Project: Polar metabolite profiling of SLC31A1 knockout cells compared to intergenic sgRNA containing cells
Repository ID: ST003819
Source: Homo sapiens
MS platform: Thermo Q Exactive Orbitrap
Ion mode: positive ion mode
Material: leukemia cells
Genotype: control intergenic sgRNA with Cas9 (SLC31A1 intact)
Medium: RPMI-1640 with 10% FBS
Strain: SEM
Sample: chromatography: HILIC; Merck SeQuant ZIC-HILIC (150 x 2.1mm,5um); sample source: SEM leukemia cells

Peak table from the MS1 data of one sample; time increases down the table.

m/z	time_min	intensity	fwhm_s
712.221	10.65	2.5e5	6
262.103	10.65	2.4e5	21
461.015	10.65	1.5e5	9
482.996	10.65	1.3e5	12
244.045	10.67	4.8e5	13
221.077	10.67	3.3e5	13
224.977	10.67	1.0e5	14
314.108	10.69	4.4e5	13
266.027	10.69	1.9e5	9
398.064	10.69	1.7e5	13
199.180	10.69	1.3e5	493
236.076	10.71	8.1e5	29
155.081	10.71	3.1e5	17
140.034	10.71	2.9e5	14
261.121	10.71	2.9e5	34
259.042	10.73	1.8e5	12
766.698	10.75	4.3e5	5
245.113	10.75	2.9e5	10
338.076	10.75	1.6e5	13
830.423	10.75	1.3e5	33
146.092	10.75	1.2e5	23
143.045	10.76	5.3e5	13
145.061	10.76	3.5e5	12
391.086	10.76	1.5e5	31
110.024	10.76	1.4e5	10
146.045	10.78	9.3e5	10
161.056	10.78	4.8e5	12
180.050	10.78	3.4e5	10
193.133	10.78	3.3e5	467
830.673	10.78	1.5e5	28
162.040	10.78	1.5e5	10
142.037	10.78	1.1e5	15
299.087	10.80	2.8e5	12
618.573	10.80	2.5e5	15
154.013	10.80	1.4e5	12
165.051	10.80	1.2e5	12
706.510	10.82	7.8e5	23
823.426	10.82	4.5e5	26
198.040	10.82	4.1e5	10
712.077	10.82	3.7e5	5
290.145	10.82	3.0e5	10
217.082	10.82	1.7e5	59
212.175	10.82	1.5e5	13
357.055	10.82	1.4e5	10
248.087	10.82	1.4e5	14
150.998	10.84	5.8e5	13
335.073	10.84	3.9e5	10
266.087	10.84	3.3e5	33
222.982	10.84	3.2e5	12
431.079	10.84	1.2e5	30
422.975	10.84	1.2e5	9
618.448	10.86	5.6e5	27
246.061	10.86	5.0e5	17
766.620	10.86	2.6e5	19
230.027	10.86	2.1e5	12
294.081	10.86	2.1e5	14
250.056	10.86	1.2e5	22
988.110	10.86	1.1e5	42
223.074	10.88	7.1e5	9
245.026	10.88	4.9e5	10
317.047	10.88	3.5e5	12
823.928	10.88	3.1e5	17
712.148	10.88	2.5e5	20
824.095	10.88	2.3e5	22
281.030	10.88	2.1e5	8
212.079	10.88	1.3e5	28
171.005	10.88	1.2e5	6
184.049	10.90	4.6e5	12
823.761	10.90	3.9e5	24
184.066	10.90	3.8e5	15
276.071	10.90	2.5e5	48
272.038	10.90	2.0e5	14
212.179	10.90	1.8e5	30
126.091	10.90	1.5e5	98
184.141	10.90	1.5e5	13
212.015	10.90	1.4e5	10
304.161	10.90	1.4e5	13
705.794	10.92	4.8e5	29
260.197	10.92	1.9e5	15
617.696	10.94	6.0e5	30
529.987	10.94	4.5e5	21
711.862	10.94	2.4e5	6
215.094	10.94	2.2e5	102
712.293	10.94	1.9e5	8
283.042	10.94	1.8e5	9
212.081	10.94	1.8e5	20
322.076	10.94	1.7e5	13
389.130	10.94	1.6e5	12
710.033	10.96	4.5e5	10
823.594	10.96	3.4e5	27
273.071	10.96	2.4e5	15
589.951	10.96	1.4e5	17
306.081	10.96	1.3e5	53
212.106	10.98	4.3e5	87
406.097	10.98	1.8e5	13
234.061	10.98	1.2e5	52
559.157	10.98	1.1e5	12
567.969	11.00	4.0e5	14
222.040	11.00	3.5e5	12
712.005	11.00	3.2e5	19
711.935	11.00	2.8e5	12
318.093	11.00	2.4e5	10
830.589	11.00	2.3e5	14
824.262	11.00	1.8e5	26
707.982	11.00	1.2e5	14
545.959	11.00	1.2e5	16
214.099	11.02	5.4e5	103
201.050	11.02	2.9e5	24
766.928	11.02	2.5e5	30
212.013	11.02	2.1e5	51
212.109	11.02	1.9e5	70
618.698	11.02	1.2e5	15
987.910	11.02	1.2e5	19
711.790	11.02	1.2e5	10
348.070	11.04	1.1e6	26
706.653	11.04	4.5e5	21
766.852	11.04	2.6e5	21
627.948	11.04	1.9e5	16
823.259	11.04	1.7e5	12
766.543	11.04	1.3e5	21
586.976	11.04	1.2e5	8
428.036	11.05	5.6e5	22
212.084	11.05	4.7e5	155
212.103	11.05	4.0e5	59
766.775	11.05	3.1e5	9
383.217	11.05	2.7e5	285
546.999	11.05	1.4e5	13
329.097	11.07	3.2e5	12
551.953	11.07	2.4e5	15
154.097	11.07	1.9e5	35
243.061	11.07	1.6e5	19
426.047	11.07	1.6e5	20
988.311	11.07	1.1e5	26
205.154	11.07	1.1e5	12
830.506	11.09	2.0e5	27
206.113	11.09	1.8e5	16
273.037	11.09	1.1e5	12
219.050	11.11	2.8e5	13
712.364	11.11	1.8e5	3
231.050	11.11	1.7e5	14
240.071	11.11	1.5e5	9
710.933	11.11	1.4e5	28
249.060	11.13	5.9e5	10
330.102	11.13	1.3e5	15
250.032	11.13	1.3e5	9
246.109	11.13	1.2e5	50
282.081	11.13	1.2e5	26
155.034	11.13	1.1e5	24
212.087	11.15	4.2e5	130
307.077	11.15	3.6e5	26
271.042	11.15	1.9e5	13
302.086	11.15	1.4e5	14
342.102	11.15	1.3e5	14
185.044	11.15	1.1e5	24
201.039	11.15	1.1e5	35
231.061	11.17	5.9e5	9
314.108	11.17	3.0e5	16
335.058	11.17	2.2e5	16
189.179	11.17	1.9e5	61
426.990	11.17	1.8e5	10
212.175	11.17	1.7e5	21
240.050	11.17	1.3e5	22
175.071	11.17	1.2e5	15
428.075	11.17	1.2e5	15
256.045	11.17	1.2e5	15
759.973	11.17	1.1e5	15
584.088	11.19	5.8e5	13
278.087	11.19	3.0e5	16
737.993	11.19	2.3e5	12
182.045	11.19	1.7e5	17
279.082	11.19	1.2e5	10
204.050	11.19	1.2e5	10
286.055	11.19	1.1e5	49
422.035	11.21	3.5e5	13
589.044	11.21	3.3e5	13
259.056	11.21	1.6e5	16
125.107	11.21	1.1e5	448
365.082	11.23	7.1e5	15
710.791	11.23	2.4e5	10
248.097	11.23	2.1e5	28
830.674	11.23	1.8e5	17
228.123	11.23	1.3e5	153
611.024	11.23	1.3e5	10
340.087	11.23	1.1e5	23
291.082	11.25	7.2e5	10
181.008	11.25	4.4e5	42
226.056	11.25	3.3e5	12
369.100	11.25	2.6e5	9
319.063	11.25	2.5e5	17
482.997	11.25	1.4e5	20
171.029	11.25	1.4e5	9
292.066	11.25	1.1e5	15
252.992	11.27	4.3e5	33
137.065	11.27	3.1e5	33
246.985	11.27	3.0e5	15
137.059	11.27	1.1e5	43
222.060	11.27	1.0e5	19
191.066	11.29	2.0e5	13
621.818	11.31	4.2e5	36
621.944	11.31	2.5e5	8
